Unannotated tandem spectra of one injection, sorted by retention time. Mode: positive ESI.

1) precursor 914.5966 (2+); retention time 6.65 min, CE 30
Ion m/z	RA
155.0706	21
175.0964	27
177.1121	114
195.1228	12
199.0965	13
221.1388	14
239.1489	29
283.1762	20
287.1480	12
305.2485	38
306.2509	26
307.2613	17
309.2787	999
310.2824	144
311.2918	20
327.2003	17
331.1743	14
353.3041	17
371.2282	19
831.4968	15
831.9922	16
832.5101	34

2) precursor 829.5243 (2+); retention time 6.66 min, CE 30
Ion m/z	RA
184.0734	60
305.1572	37
309.2787	585
310.2823	115
349.1839	54
393.2090	53
437.2372	63
481.2645	75
525.2881	84
569.3152	54
829.5314	999
1331.7441	299
1332.7463	190
1333.7493	56
1375.7922	113
1376.7930	86
1419.8778	49
1420.8752	48
1463.8958	52
1464.9050	53
1507.9365	36
1508.9215	31

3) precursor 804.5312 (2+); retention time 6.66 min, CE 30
Ion m/z	RA
155.0702	42
175.0966	29
177.1122	120
184.0735	139
195.1229	28
199.0966	22
239.1492	30
243.1229	23
282.2799	34
283.1745	23
283.2812	21
287.1488	24
300.2898	30
301.2926	22
305.2479	72
307.2619	22
309.2786	999
310.2828	116
622.6122	28
623.6160	143
624.6171	59
641.6276	25

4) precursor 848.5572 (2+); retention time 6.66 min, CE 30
Ion m/z	RA
155.0701	33
175.0966	31
177.1122	123
184.0731	41
186.0579	24
195.1224	19
199.0965	18
239.1482	26
243.1230	20
282.2790	29
283.1762	24
283.2823	18
305.2472	55
309.2787	999
310.2807	142
327.2027	23
331.1748	17
375.2024	20
649.6331	19
666.6306	20
667.6411	90
668.6464	47

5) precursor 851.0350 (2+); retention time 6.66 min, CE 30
Ion m/z	RA
184.0729	65
305.1576	65
309.2787	999
310.2817	176
349.1832	71
393.2103	96
437.2353	105
481.2620	138
525.2889	125
569.3140	92
917.4825	52
1243.6880	54
1375.7727	570
1376.7704	279
1419.8246	187
1420.8301	127
1463.9009	105
1464.9092	71
1507.9347	105
1508.9335	64
1551.9596	78
1552.9646	51

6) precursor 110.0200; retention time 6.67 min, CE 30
Ion m/z	RA
42.0338	216
68.9933	111
69.9936	38
77.9987	763
78.9989	310
82.9965	67
83.9969	41
87.0040	390
88.0042	332
89.0083	233
90.0081	107
97.0095	27
97.9998	11
98.0136	85
99.0135	39
100.0140	8
110.0199	999

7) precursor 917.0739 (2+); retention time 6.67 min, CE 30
Ion m/z	RA
305.1564	51
309.2788	999
310.2821	191
349.1825	64
393.2099	73
437.2363	86
481.2623	109
525.2881	120
569.3110	96
745.5062	61
789.5340	58
918.5856	238
1463.8781	55
1507.8528	445
1508.8522	335
1509.8475	117
1551.9111	132
1552.9161	105
1596.0037	70
1596.9757	59
1640.0217	56
1641.0004	65

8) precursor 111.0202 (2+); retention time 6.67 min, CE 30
Ion m/z	RA
69.9936	61
78.9989	388
79.9965	36
83.9967	104
84.9945	16
88.0042	238
89.0018	17
90.0075	17
90.5069	999
91.0090	64
91.5045	80
97.9998	28
99.5122	540
100.0139	39
100.5096	50
111.0202	698
115.9639	121
131.5336	70
133.9746	57
138.9800	68
139.9871	16
156.9902	17

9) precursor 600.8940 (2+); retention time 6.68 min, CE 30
Ion m/z	RA
133.0862	131
135.1168	76
263.2361	72
265.2507	50
266.1532	50
311.2947	999
312.2981	166
476.3891	51
545.4944	52
585.4177	119
586.4228	70
741.3859	52
785.4175	45
873.4664	763
874.4677	254
917.4907	154
918.4931	54
919.5945	68
963.6235	104
1007.6499	108
1051.6749	81
1183.7555	63

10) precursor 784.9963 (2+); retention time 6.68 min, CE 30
Ion m/z	RA
184.0733	999
185.0766	34
305.1550	19
309.2787	325
310.2821	57
337.2751	20
339.2888	31
349.1852	26
393.2084	27
437.2358	43
481.2661	48
525.2897	35
1243.6907	206
1244.6895	87
1287.7307	90
1288.7386	43
1331.8405	36
1332.8280	26
1375.8478	36
1376.8611	25
1419.8740	26
1551.9578	23

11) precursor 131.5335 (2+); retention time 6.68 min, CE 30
Ion m/z	RA
69.9936	36
78.9989	114
79.9967	13
83.9967	18
86.0964	284
88.0042	107
89.0020	12
90.5069	758
91.0088	47
91.5046	90
99.5122	549
100.0141	35
100.5099	63
111.0202	999
111.5218	86
112.0178	117
115.9641	31
119.5280	12
131.5334	127
133.9746	20
138.9800	33
139.9880	13

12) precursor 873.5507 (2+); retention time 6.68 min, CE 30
Ion m/z	RA
305.1569	31
309.2787	533
310.2814	98
349.1829	34
393.2098	39
437.2359	55
481.2626	69
525.2886	65
569.3156	38
575.5032	35
701.4836	28
873.5571	999
1419.7977	270
1420.7959	170
1421.7906	62
1463.8494	86
1464.8424	66
1507.9319	34
1508.9318	32
1551.9635	40
1552.9672	33
1595.9930	26

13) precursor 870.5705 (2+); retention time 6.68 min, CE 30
Ion m/z	RA
155.0702	31
157.0860	12
175.0962	28
177.1122	117
184.0734	16
195.1232	17
199.0971	14
221.1378	19
239.1491	19
243.1223	20
283.1752	23
287.1488	17
305.2483	34
306.2509	34
307.2588	18
309.2787	999
310.2825	123
311.2917	19
327.2003	18
331.1744	15
353.3047	11
788.4744	15

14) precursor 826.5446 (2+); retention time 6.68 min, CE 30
Ion m/z	RA
155.0705	34
175.0970	21
177.1122	115
184.0734	103
195.1228	15
199.0962	16
221.1389	19
239.1491	31
262.2532	39
264.2679	25
283.1754	31
287.1496	23
305.2475	36
306.2513	36
307.2583	22
309.2788	999
310.2825	126
311.2925	19
327.2012	20
331.1752	17
375.2016	19
646.6107	24

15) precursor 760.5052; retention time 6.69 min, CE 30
Ion m/z	RA
86.0964	39
87.0440	22
89.0597	71
124.9997	15
133.0860	46
177.1118	10
184.0732	999
185.0768	11
309.2788	87
310.2825	12

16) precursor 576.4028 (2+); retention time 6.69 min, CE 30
Ion m/z	RA
121.1015	15
123.1167	30
124.0063	24
129.0547	15
131.0703	21
133.0859	214
137.1330	16
155.0702	47
173.0812	13
177.1120	59
199.0965	15
239.2377	13
243.1232	13
264.2690	46
265.0447	30
292.3003	33
311.2945	999
312.2980	141
313.2745	12
334.2409	137
352.2517	136
558.4534	29

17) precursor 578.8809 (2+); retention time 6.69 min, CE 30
Ion m/z	RA
133.0858	67
177.0543	56
265.0452	41
309.2791	43
311.2945	999
312.2975	173
313.2722	57
653.3356	50
697.3602	68
741.3920	42
829.4398	879
830.4421	241
873.4659	213
874.4641	64
875.5729	61
919.5973	122
920.5969	41
963.6190	111
964.6337	50
1007.6476	87
1008.6516	39
1139.7231	81

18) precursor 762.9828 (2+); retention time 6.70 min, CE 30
Ion m/z	RA
184.0734	999
185.0769	202
186.0779	87
305.1577	32
309.2790	474
310.2824	62
393.2090	36
437.2374	54
457.2328	144
481.2643	59
495.2668	53
525.2871	43
551.3265	87
607.3898	62
1199.6637	297
1200.6630	154
1243.6954	147
1244.6997	85
1287.8051	31
1331.8284	57
1375.8571	44
1507.9395	37

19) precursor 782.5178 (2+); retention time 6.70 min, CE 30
Ion m/z	RA
155.0707	39
175.0966	22
177.1120	125
184.0733	366
195.1226	25
221.1397	19
239.1483	33
243.1228	23
264.2684	90
265.2531	19
283.1756	32
287.1484	30
305.2479	35
306.2505	38
307.2580	29
309.2787	999
310.2825	138
311.2905	24
327.2022	19
331.1765	24
375.2016	20
599.5010	26

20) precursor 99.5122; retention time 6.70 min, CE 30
Ion m/z	RA
57.0699	701
58.0289	999
69.0335	882

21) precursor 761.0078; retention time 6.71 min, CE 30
Ion m/z	RA
86.0964	39
87.0441	22
89.0597	77
124.9999	15
133.0859	48
184.0732	999
185.0767	36
309.2787	91
310.2823	19

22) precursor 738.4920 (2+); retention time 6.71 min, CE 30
Ion m/z	RA
155.0703	37
177.1124	121
195.1227	33
199.0959	30
239.1487	26
283.1765	28
287.1497	29
304.2639	43
305.2471	55
306.2439	51
306.2864	25
307.2609	66
309.2787	999
310.2818	141
311.2924	24
313.2727	38
323.2940	43
327.1996	26
331.1746	37
375.2006	25
433.2329	245
457.2323	57

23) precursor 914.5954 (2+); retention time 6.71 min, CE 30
Ion m/z	RA
155.0706	30
175.0964	29
177.1123	112
195.1239	16
226.9326	12
239.1489	16
243.1234	16
283.1744	28
305.2462	24
306.2508	20
307.2598	22
309.2789	999
310.2823	189
311.2943	80
327.2007	21
331.1738	13
353.3055	18
371.2281	12
375.2015	12
831.4979	29
831.9917	22
832.9949	21

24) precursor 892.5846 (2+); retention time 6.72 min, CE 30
Ion m/z	RA
155.0706	27
175.0969	23
177.1123	116
184.0736	13
195.1223	18
199.0966	14
221.1378	15
230.1405	16
239.1483	21
243.1228	15
283.1755	24
287.1501	15
307.2633	11
309.2789	999
310.2825	137
327.2021	21
331.1762	15
371.2277	12
375.2009	13
809.4877	18
810.4936	32
892.5863	260

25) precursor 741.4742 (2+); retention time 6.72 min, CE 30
Ion m/z	RA
305.1584	18
306.2791	142
307.2829	97
309.2789	271
310.2824	61
339.2903	24
393.2086	21
437.2356	29
481.2645	31
525.2928	19
741.4803	999
1155.6359	162
1156.6400	95
1157.6421	22
1199.6649	94
1200.6648	55
1243.7705	21
1287.7941	22
1288.8016	24
1331.8296	21
1463.9006	27
1464.9088	25

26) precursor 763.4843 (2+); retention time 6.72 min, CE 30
Ion m/z	RA
184.0734	947
185.0768	216
186.0778	80
305.1572	69
305.2480	78
309.2788	999
310.2822	212
349.1833	69
393.2085	91
437.2359	116
457.2319	79
481.2621	105
525.2877	71
551.3290	75
1199.6622	625
1200.6614	343
1201.6571	107
1243.7003	306
1244.6965	186
1287.8030	71
1331.8328	106
1507.9290	75

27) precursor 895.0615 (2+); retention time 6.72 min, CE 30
Ion m/z	RA
177.1124	53
309.2790	999
310.2823	155
349.1833	53
393.2095	67
437.2363	76
481.2630	105
525.2896	111
569.3145	60
745.5164	56
789.5348	71
1375.7792	52
1419.8633	52
1463.8235	514
1464.8253	272
1507.8835	168
1508.8838	85
1551.9556	90
1552.9562	56
1595.9813	76
1640.0072	59
1743.1019	52

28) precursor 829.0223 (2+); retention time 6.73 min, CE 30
Ion m/z	RA
184.0737	63
261.1313	48
305.1571	60
309.2790	999
310.2817	172
349.1824	57
393.2093	71
437.2362	91
481.2638	125
525.2887	89
569.3062	54
648.6331	53
745.5117	46
1331.7439	582
1332.7445	261
1375.7867	213
1376.7896	114
1419.8877	86
1420.8770	47
1463.9126	105
1464.9152	47
1507.9346	74

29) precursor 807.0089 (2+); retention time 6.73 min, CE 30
Ion m/z	RA
184.0733	125
305.1578	50
305.2479	58
309.2788	999
310.2822	164
349.1830	63
393.2090	83
437.2352	92
481.2641	118
525.2880	75
569.3058	56
1155.6353	59
1287.7152	649
1288.7220	270
1331.7524	279
1332.7589	124
1375.8495	90
1376.8528	47
1419.8761	109
1420.8735	51
1463.9181	57
1595.9839	52

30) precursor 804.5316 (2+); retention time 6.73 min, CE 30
Ion m/z	RA
155.0699	28
177.1120	105
184.0735	88
195.1232	22
221.1382	17
239.1503	25
265.2522	16
282.2791	18
283.1751	23
287.1489	18
300.2901	18
301.2929	19
309.2787	999
310.2822	127
327.2011	15
331.1748	19
375.2013	18
622.6188	24
623.6177	103
624.6168	56
641.6234	15
804.5224	265

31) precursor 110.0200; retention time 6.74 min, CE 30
Ion m/z	RA
42.0338	204
68.9934	111
69.9937	36
77.9988	733
78.9990	286
82.9965	60
83.9967	46
87.0040	408
88.0043	354
89.0083	174
90.0082	88
93.0020	12
97.0097	14
98.0000	12
98.0136	69
99.0136	31
110.0200	999

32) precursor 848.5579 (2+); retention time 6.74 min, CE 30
Ion m/z	RA
155.0704	25
175.0961	28
177.1122	100
181.0855	14
184.0739	41
186.0583	30
195.1228	20
199.0963	16
221.1392	16
239.1497	24
243.1223	15
282.2796	27
283.1748	24
283.2824	16
309.2788	999
310.2810	117
327.2036	20
649.6324	18
666.6357	19
667.6429	92
668.6453	38
848.5531	247

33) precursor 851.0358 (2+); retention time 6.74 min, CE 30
Ion m/z	RA
184.0734	79
309.2789	999
310.2825	166
349.1835	65
393.2100	80
437.2363	78
481.2632	98
525.2885	80
569.3137	62
745.5085	58
789.5282	51
1199.6636	46
1331.7777	43
1375.7714	553
1376.7683	291
1419.8188	203
1420.8148	108
1463.9080	80
1464.8973	50
1507.9291	89
1508.9309	53
1551.9448	60

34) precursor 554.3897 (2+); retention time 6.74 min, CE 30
Ion m/z	RA
117.0911	12
123.1170	13
125.0599	16
129.0540	19
131.0701	25
133.0860	234
135.1170	10
155.0704	48
173.0808	15
175.0969	19
177.1123	67
199.0968	10
226.9360	12
287.1483	10
307.2629	19
311.2946	999
312.2978	139
327.2016	11
536.5414	21
785.4149	63
829.4358	33
1091.6703	18

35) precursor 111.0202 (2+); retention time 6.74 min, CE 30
Ion m/z	RA
69.9936	66
78.9990	390
79.9967	43
83.9967	138
88.0042	198
89.0018	22
89.5068	16
90.5069	999
91.0090	52
91.5047	84
93.0018	16
97.0095	17
97.9998	36
99.5122	499
100.0139	32
100.5096	43
111.0202	667
115.9640	99
131.5333	72
133.9746	48
138.9801	69
139.9881	26

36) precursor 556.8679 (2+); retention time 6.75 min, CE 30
Ion m/z	RA
133.0860	127
177.1116	33
311.2946	999
312.2975	166
609.3100	30
653.3373	49
697.3588	38
785.4144	850
786.4180	247
787.4260	30
829.4409	280
830.4435	94
831.5613	37
875.5685	101
876.5737	32
919.5967	110
920.5990	37
963.6215	96
964.6274	38
1091.6711	34
1095.7001	94
1096.7056	62

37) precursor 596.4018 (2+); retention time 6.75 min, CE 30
Ion m/z	RA
133.0860	279
135.1172	37
155.0702	53
177.1120	83
188.1071	49
204.1019	999
245.2266	26
284.2949	48
307.2631	442
308.2662	65
309.2790	32
312.3274	46
313.2733	26
323.1515	162
338.1752	132
378.2064	88
444.2503	26
445.2591	58
512.3145	140
578.5874	149
581.3852	25
596.4088	426

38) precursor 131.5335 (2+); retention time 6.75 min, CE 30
Ion m/z	RA
69.9936	35
78.9990	120
79.9966	14
83.9967	17
86.0964	297
88.0042	108
89.0020	16
90.5069	745
91.0089	44
91.5046	80
99.5122	530
100.0140	38
100.5098	66
111.0202	999
111.5218	87
112.0178	115
115.9640	29
119.5278	12
131.5334	114
133.9747	21
138.9801	30
139.9881	13

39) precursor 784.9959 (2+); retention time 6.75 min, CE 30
Ion m/z	RA
184.0733	999
185.0768	48
305.1570	47
309.2788	729
310.2822	153
349.1825	48
393.2099	68
437.2366	81
481.2640	80
525.2911	61
786.5167	118
1243.6903	437
1244.6906	240
1245.6958	80
1287.7230	208
1288.7255	109
1332.8406	39
1375.8521	38
1376.8521	36
1419.8744	37
1551.9762	57
1552.9458	39

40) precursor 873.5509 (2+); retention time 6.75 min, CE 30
Ion m/z	RA
309.2786	753
310.2805	138
349.1833	52
393.2088	57
437.2370	57
481.2626	85
525.2892	73
569.3164	49
575.5047	70
576.5073	46
692.6531	53
789.5376	47
833.5566	46
873.5587	999
1419.7992	376
1420.7972	255
1421.7896	83
1463.8546	142
1464.8477	89
1507.9381	54
1508.9352	51
1551.9521	48

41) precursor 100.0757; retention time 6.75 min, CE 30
Ion m/z	RA
59.0604	33
100.0756	999

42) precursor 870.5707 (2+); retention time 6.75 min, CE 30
Ion m/z	RA
155.0704	31
157.0857	15
175.0965	23
177.1122	97
184.0737	21
195.1223	19
199.0965	20
221.1380	15
239.1478	27
243.1222	13
283.1754	21
287.1487	13
305.2469	16
306.2516	14
307.2627	15
309.2787	999
310.2822	136
311.2934	39
371.2276	13
375.2012	13
787.4758	14
788.4765	14

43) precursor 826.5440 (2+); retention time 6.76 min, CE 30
Ion m/z	RA
155.0703	34
175.0967	22
177.1121	97
184.0734	93
185.0775	14
195.1221	22
221.1378	14
239.1480	23
262.2539	27
264.2682	28
265.2529	14
283.1760	26
305.2468	25
306.2518	26
307.2614	19
309.2787	999
310.2820	140
311.2953	25
327.2014	17
331.1764	16
375.2021	13
628.6029	16

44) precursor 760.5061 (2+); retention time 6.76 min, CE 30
Ion m/z	RA
177.1122	13
184.0732	999
185.0767	10
309.2787	131
310.2818	18

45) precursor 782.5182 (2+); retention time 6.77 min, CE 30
Ion m/z	RA
155.0704	31
175.0966	26
177.1120	122
184.0733	296
199.0964	24
221.1378	16
239.1483	31
243.1232	19
264.2682	67
283.1752	27
287.1509	16
305.2476	42
306.2498	33
307.2591	23
309.2788	999
310.2823	136
311.2937	15
327.2003	20
331.1770	15
375.2016	15
599.5018	23
602.5895	16

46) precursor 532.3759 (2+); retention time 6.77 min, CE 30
Ion m/z	RA
111.0439	34
119.0856	13
123.1169	23
125.0597	15
129.0548	14
131.0703	21
133.0860	206
155.0700	55
173.0809	14
175.0965	13
177.1120	56
307.2627	65
311.2946	999
312.2978	136
741.3883	178
742.3925	20
785.4145	138
786.4189	22
827.5105	20
871.5348	35
915.5662	27
1047.6482	48

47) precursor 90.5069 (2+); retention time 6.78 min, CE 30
Ion m/z	RA
41.6921	31
44.0495	999
65.0453	28
66.3198	29
72.0806	62
78.9990	34
99.5118	39
100.9863	36

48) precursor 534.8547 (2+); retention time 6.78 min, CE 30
Ion m/z	RA
133.0860	65
307.2633	38
309.2804	43
311.2945	999
312.2974	153
565.2795	36
609.3072	36
741.3878	926
742.3910	258
785.4133	401
786.4174	113
787.5275	41
831.5442	107
832.5479	38
875.5704	140
876.5692	54
919.5977	130
920.6001	47
963.6270	37
1047.6411	124
1051.6759	174
1052.6759	73

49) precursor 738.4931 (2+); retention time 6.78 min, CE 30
Ion m/z	RA
155.0699	35
175.0962	19
177.1122	124
195.1227	28
199.0971	22
226.9270	19
239.1493	29
243.1227	35
265.2530	16
283.1757	20
287.1477	22
304.2626	21
305.2478	48
306.2469	51
307.2586	34
309.2788	999
310.2820	142
327.2006	16
331.1743	18
375.1993	16
433.2325	139
457.2335	28

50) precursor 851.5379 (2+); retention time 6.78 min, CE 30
Ion m/z	RA
184.0731	102
305.1588	49
309.2788	999
310.2819	198
349.1845	63
393.2092	79
437.2357	92
481.2628	108
525.2896	112
569.3143	58
701.4880	50
789.5359	51
833.5583	51
1375.7701	511
1376.7687	346
1377.7651	98
1419.8132	178
1420.8032	121
1463.8918	73
1464.9045	51
1507.9342	71
1508.9470	49

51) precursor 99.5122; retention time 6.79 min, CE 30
Ion m/z	RA
58.0289	771
69.0335	999
83.0860	667

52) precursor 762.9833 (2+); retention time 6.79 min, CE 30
Ion m/z	RA
184.0733	999
185.0767	176
186.0777	63
309.2787	598
310.2825	99
349.1831	38
393.2094	39
437.2364	56
457.2318	128
481.2658	55
495.2678	76
551.3273	114
552.3306	40
607.3931	72
1199.6619	411
1200.6635	173
1243.6921	187
1244.6979	81
1287.8057	47
1331.8235	56
1375.8751	36
1507.9294	48

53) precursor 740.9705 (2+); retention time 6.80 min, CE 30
Ion m/z	RA
184.0734	59
261.1303	73
305.1577	70
306.2791	425
307.2829	245
309.2789	999
310.2823	238
339.2891	83
393.2084	78
437.2366	97
481.2616	108
742.5036	174
1155.6346	669
1156.6376	390
1157.6420	109
1199.6635	333
1200.6655	231
1243.7709	57
1287.7980	75
1288.7881	60
1463.9073	95
1464.9192	86

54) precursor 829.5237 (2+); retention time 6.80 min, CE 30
Ion m/z	RA
184.0731	94
305.1576	54
309.2788	999
310.2822	201
349.1823	70
393.2083	71
437.2356	84
481.2618	113
525.2886	91
569.3140	62
745.5134	51
789.5336	52
1155.6248	50
1331.7406	557
1332.7463	369
1333.7513	113
1375.7827	191
1376.7933	132
1419.8749	58
1463.8972	60
1464.9048	56
1507.9376	50

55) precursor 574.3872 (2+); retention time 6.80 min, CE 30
Ion m/z	RA
121.1012	84
123.1168	161
125.0602	53
131.0702	58
133.0860	614
135.1172	56
137.1323	80
147.1171	47
155.0702	139
161.1329	62
163.1483	54
173.0812	49
175.1483	49
177.1120	147
199.0967	43
245.2268	90
263.2367	97
264.2693	55
292.2998	149
307.2632	999
308.2663	243
309.2772	65

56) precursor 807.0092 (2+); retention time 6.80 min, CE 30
Ion m/z	RA
184.0733	188
305.1577	46
309.2787	999
310.2823	168
349.1833	66
393.2094	81
437.2362	73
481.2627	104
525.2886	77
569.3094	45
789.5308	67
1111.6042	45
1243.7174	47
1287.7162	648
1288.7203	283
1331.7487	272
1332.7556	124
1375.8525	73
1419.8879	75
1420.8823	46
1463.9235	59
1595.9812	67

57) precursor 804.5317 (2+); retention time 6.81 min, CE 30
Ion m/z	RA
155.0706	27
175.0970	17
177.1121	98
184.0733	96
195.1223	16
199.0968	18
221.1386	17
239.1491	22
282.2794	19
283.1757	25
283.2836	18
287.1487	16
300.2901	25
301.2938	19
309.2788	999
310.2821	146
327.2012	18
605.6108	16
622.6127	21
623.6160	115
624.6184	59
804.5424	306

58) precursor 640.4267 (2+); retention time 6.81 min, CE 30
Ion m/z	RA
133.0860	518
135.1178	34
137.1326	61
149.1334	37
155.0704	94
175.0966	60
177.1120	148
245.2267	56
264.2687	148
265.2493	46
282.2792	295
289.2536	65
300.2899	281
307.2632	999
308.2664	169
309.2779	46
318.2999	103
340.3577	62
351.2924	35
604.6049	104
621.5994	76
622.6129	678

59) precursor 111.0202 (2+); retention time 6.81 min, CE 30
Ion m/z	RA
69.9936	59
78.9989	407
79.5005	15
79.9966	41
83.9968	115
88.0042	208
90.0076	17
90.5069	999
91.0079	44
91.5046	86
93.0021	17
97.9997	26
99.5122	500
100.0139	33
100.5098	36
111.0202	613
115.9640	109
131.5336	52
133.9745	48
138.9802	70
139.9879	15
156.9904	17

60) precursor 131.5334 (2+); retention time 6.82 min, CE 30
Ion m/z	RA
69.9936	31
78.9990	90
83.9968	14
86.0964	273
88.0043	96
89.0020	14
90.5069	668
91.0088	38
91.5046	84
99.5122	528
100.0140	29
100.5098	56
111.0202	999
111.5218	90
112.0178	117
115.9641	24
119.5279	12
131.5334	136
133.9747	20
138.9800	34
139.9878	10
156.9909	13

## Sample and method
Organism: Lacticaseibacillus casei
Acquired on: Thermo Orbitrap Exploris 120
Dose: 1.5 mM
Treatment: hydrogen peroxide oxidative stress
Time: 2 hours
Genotype: wild type
Medium: MRS
Material: bacterial cells
Method: positive ion mode, reversed phase
Title: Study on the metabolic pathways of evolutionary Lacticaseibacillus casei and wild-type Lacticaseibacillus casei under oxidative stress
